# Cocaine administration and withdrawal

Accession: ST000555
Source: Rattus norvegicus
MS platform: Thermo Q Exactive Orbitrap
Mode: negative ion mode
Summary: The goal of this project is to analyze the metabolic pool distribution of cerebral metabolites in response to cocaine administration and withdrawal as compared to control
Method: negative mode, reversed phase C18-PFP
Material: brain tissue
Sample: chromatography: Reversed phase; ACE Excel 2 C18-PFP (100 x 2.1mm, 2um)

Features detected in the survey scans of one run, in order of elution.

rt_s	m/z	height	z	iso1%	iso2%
331	632.7	8.2e4	-	-	-
331	831.6	7.2e4	-	-	-
331	476.4	6.0e4	-	-	-
332	861.4	1.1e5	-	-	-
332	822.2	1.0e5	-	-	-
332	357.4	6.4e4	-	-	-
332	382.0	5.0e4	-	-	-
332	819.4	4.2e4	-	-	-
332	860.4	6.4e4	-	-	-
333	295.3	4.4e5	1	21	-
333	500.3	1.3e5	1	25	-
334	476.4	3.0e5	1	16	7
334	807.6	3.9e4	-	-	-
334	636.7	3.4e5	-	-	-
334	635.7	1.9e5	-	-	-
334	821.6	6.0e4	-	-	-
334	351.2	5.0e4	-	-	-
334	914.5	4.3e4	-	-	-
335	318.6	2.7e7	1	19	2
335	317.6	6.1e6	-	-	-
335	637.5	1.1e6	1	40	8
335	364.3	5.2e5	1	17	4
335	664.1	1.1e5	-	-	-
335	315.5	9.1e4	-	-	-
335	876.8	6.4e4	-	-	-
335	620.7	6.1e4	-	-	-
335	650.5	5.0e4	1	45	-
335	416.3	3.9e4	-	-	-
335	316.8	7.9e5	-	-	-
335	446.5	1.7e5	-	-	-
335	315.8	1.2e5	-	-	-
335	764.4	6.4e4	-	-	-
335	633.7	4.6e4	-	-	-
335	658.7	4.2e4	-	-	-
336	602.4	2.7e5	1	28	-
336	333.4	1.7e5	1	20	-
336	616.1	4.7e4	-	-	-
336	825.7	4.6e4	-	-	-
336	729.3	7.7e4	1	54	25
336	283.3	2.8e7	1	20	2
336	567.0	1.3e6	1	34	6
336	329.2	4.5e5	1	14	-
336	565.9	1.6e5	-	-	-
336	729.1	9.0e4	1	46	-
336	628.7	6.0e4	-	-	-
337	615.4	4.2e4	-	-	-
337	823.2	5.7e4	-	-	-
337	931.7	5.0e4	-	-	-
338	872.0	7.2e4	-	-	-
338	847.5	2.0e5	-	-	-
339	282.4	7.0e4	-	-	-
339	359.4	3.8e4	-	-	-
339	309.3	4.2e5	1	24	-
339	345.3	3.6e5	-	-	-
339	887.3	1.2e5	-	-	-
339	363.2	5.3e4	1	35	-
339	858.4	1.1e5	-	-	-
339	808.5	1.0e5	-	-	-
339	478.4	9.6e4	1	42	18
339	860.3	7.0e4	-	-	-
339	821.4	3.9e4	-	-	-
341	445.4	4.4e5	-	-	-
341	664.7	1.2e5	-	-	-
341	861.2	9.5e4	-	-	-
341	452.3	4.5e4	-	-	-
341	346.4	1.0e5	-	-	-
341	872.3	9.7e4	-	-	-
342	665.7	8.1e4	-	-	-
343	299.4	4.7e4	-	-	-
343	478.4	4.8e5	1	27	8
343	297.3	1.5e5	1	28	-
344	857.6	6.2e4	-	-	-
344	695.4	4.1e4	1	29	17
345	887.1	1.3e5	-	-	-
345	611.1	4.3e4	-	-	-
345	874.3	3.5e5	-	-	-
346	889.2	9.4e4	-	-	-
346	871.2	7.7e4	-	-	-
346	846.4	6.8e4	-	-	-
346	580.1	4.7e4	1	55	-
346	717.6	4.6e4	-	-	-
346	810.5	3.8e4	-	-	-
346	389.2	2.1e5	1	30	8
346	301.2	8.6e4	1	21	-
346	594.0	7.9e4	1	32	-
346	459.4	5.6e4	1	43	-
346	418.6	5.4e4	-	-	-
346	375.0	4.9e4	1	18	-
348	845.3	6.7e4	-	-	-
348	885.0	4.6e4	-	-	-
348	872.4	1.3e5	-	-	-
348	859.3	9.4e4	-	-	-
348	885.3	4.6e4	-	-	-
349	644.6	2.5e5	-	-	-
349	277.3	2.2e5	1	18	-
349	365.2	1.1e5	1	23	-
349	350.9	9.2e4	1	14	-
349	394.9	7.5e4	1	19	-
349	259.3	6.6e4	1	26	-
350	861.3	1.2e5	-	-	-
350	886.4	7.7e4	-	-	-
351	645.7	1.9e5	-	-	-
351	760.6	4.8e4	-	-	-
351	931.4	4.0e4	-	-	-
352	400.9	5.9e4	1	27	-
352	311.4	7.1e5	1	25	4
352	356.8	4.3e4	-	-	-
353	253.2	1.4e5	1	19	-
353	326.9	5.6e4	1	16	-
354	370.8	5.9e4	1	35	-
355	646.7	2.9e5	-	-	-
355	415.2	4.3e4	1	32	-
356	480.4	4.5e5	1	31	6
356	279.3	4.2e4	-	-	-
356	861.3	1.2e5	-	-	-
357	421.0	8.3e4	1	38	13
357	822.3	7.1e4	-	-	-
357	886.3	5.4e4	-	-	-
357	420.0	4.7e4	-	-	-
358	285.3	2.5e5	1	21	3
358	376.8	8.5e4	-	-	-
358	391.2	3.3e5	1	26	8
358	303.3	2.5e5	1	22	7
358	377.2	7.6e4	1	31	8
358	420.6	6.9e4	1	46	15
358	409.0	5.4e4	1	43	-
358	890.2	4.4e4	-	-	-
358	317.2	4.0e4	1	27	9
358	887.2	1.6e5	-	-	-
358	831.7	8.9e4	-	-	-
359	647.7	1.4e5	1	36	-
359	759.6	7.9e4	-	-	-
359	517.5	6.3e4	-	-	-
359	355.4	5.7e4	1	25	-
359	884.4	4.2e4	-	-	-
360	596.0	8.8e4	1	27	10
360	582.2	6.3e4	1	27	-
360	352.9	1.2e5	1	22	-
360	279.3	2.8e5	1	29	-
360	396.8	1.3e5	1	35	-
362	862.2	4.1e5	-	-	-
362	872.1	6.6e4	-	-	-
363	662.8	7.9e4	-	-	-
363	403.4	5.4e4	-	-	-
363	417.3	6.9e4	1	40	-
364	863.2	1.9e5	1	33	-
364	873.3	3.0e5	-	-	-
365	888.2	1.7e5	-	-	-
366	638.0	5.0e4	-	-	-
367	618.7	5.9e4	-	-	-
367	409.4	1.6e5	1	35	9
371	858.4	8.2e4	-	-	-
371	849.3	3.0e5	-	-	-
372	876.3	9.1e4	1	39	-
372	848.3	6.0e5	-	-	-
373	872.3	7.3e4	-	-	-
373	900.2	5.1e4	-	-	-
374	931.9	7.2e4	1	63	28
374	957.9	3.9e4	-	-	-
377	400.9	3.9e4	1	10	10
